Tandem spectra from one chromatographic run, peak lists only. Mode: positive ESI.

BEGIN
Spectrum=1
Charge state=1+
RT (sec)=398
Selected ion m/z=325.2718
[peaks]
mz=325.272, int=1.000; mz=237.110, int=0.160; mz=123.042, int=0.140; mz=267.120, int=0.089
mz=304.333, int=0.071; mz=109.045, int=0.066; mz=161.007, int=0.062; mz=74.109, int=0.049
END

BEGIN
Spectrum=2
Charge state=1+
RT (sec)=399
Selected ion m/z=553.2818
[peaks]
mz=553.283, int=1.000; mz=523.270, int=0.145; mz=278.033, int=0.047; mz=439.307, int=0.041
mz=218.208, int=0.038; mz=236.865, int=0.038; mz=192.013, int=0.035; mz=63.083, int=0.031
END

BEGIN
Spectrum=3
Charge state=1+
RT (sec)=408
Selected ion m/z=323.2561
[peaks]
mz=323.256, int=1.000; mz=265.105, int=0.198; mz=235.131, int=0.129; mz=209.078, int=0.087
mz=123.042, int=0.079; mz=193.084, int=0.072; mz=199.111, int=0.054; mz=68.049, int=0.050
END

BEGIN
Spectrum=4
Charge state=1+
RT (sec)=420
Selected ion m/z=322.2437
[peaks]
mz=322.244, int=1.000; mz=265.106, int=0.070; mz=235.131, int=0.044; mz=123.042, int=0.031
mz=209.080, int=0.029; mz=250.976, int=0.029; mz=127.065, int=0.027
END

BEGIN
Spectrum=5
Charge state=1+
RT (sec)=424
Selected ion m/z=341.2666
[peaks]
mz=341.267, int=1.000; mz=123.041, int=0.120; mz=209.079, int=0.094; mz=185.844, int=0.056
mz=206.793, int=0.050; mz=106.964, int=0.047; mz=64.097, int=0.045
END

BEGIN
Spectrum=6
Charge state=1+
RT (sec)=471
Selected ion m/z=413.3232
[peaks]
mz=413.324, int=1.000; mz=123.042, int=0.146; mz=209.079, int=0.109; mz=389.357, int=0.071
mz=223.095, int=0.066; mz=283.117, int=0.064; mz=216.925, int=0.060; mz=314.366, int=0.057
mz=284.052, int=0.055
END

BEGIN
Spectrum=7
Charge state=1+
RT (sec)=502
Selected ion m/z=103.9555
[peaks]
mz=62.930, int=1.000; mz=58.066, int=0.173; mz=75.032, int=0.050; mz=64.018, int=0.042
END

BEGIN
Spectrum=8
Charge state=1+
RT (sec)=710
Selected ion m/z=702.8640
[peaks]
mz=226.952, int=1.000; mz=158.964, int=0.602; mz=90.977, int=0.522; mz=362.926, int=0.163
mz=294.940, int=0.054; mz=430.914, int=0.035; mz=683.156, int=0.022
END

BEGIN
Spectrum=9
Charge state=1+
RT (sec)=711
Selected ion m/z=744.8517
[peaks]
mz=200.952, int=1.000; mz=64.978, int=0.464; mz=336.926, int=0.193; mz=404.917, int=0.074
mz=158.964, int=0.067; mz=91.870, int=0.055; mz=367.894, int=0.045; mz=361.860, int=0.044
mz=90.977, int=0.036; mz=144.033, int=0.034
END

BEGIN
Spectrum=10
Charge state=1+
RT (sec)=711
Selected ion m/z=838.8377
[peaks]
mz=226.952, int=1.000; mz=158.964, int=0.518; mz=90.977, int=0.395; mz=362.928, int=0.231
mz=430.915, int=0.079; mz=457.960, int=0.074; mz=104.951, int=0.069
END

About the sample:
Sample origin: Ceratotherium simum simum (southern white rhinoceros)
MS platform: Q Exactive
Setting: zoo
Extract: methanol-water (1:1)
Health: healthy
Sex: female
Method: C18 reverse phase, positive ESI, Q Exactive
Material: feces
Latitude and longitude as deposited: 32.88 N, 117.23 W
Study: SD Zoo - Rhino fecal samples 2019
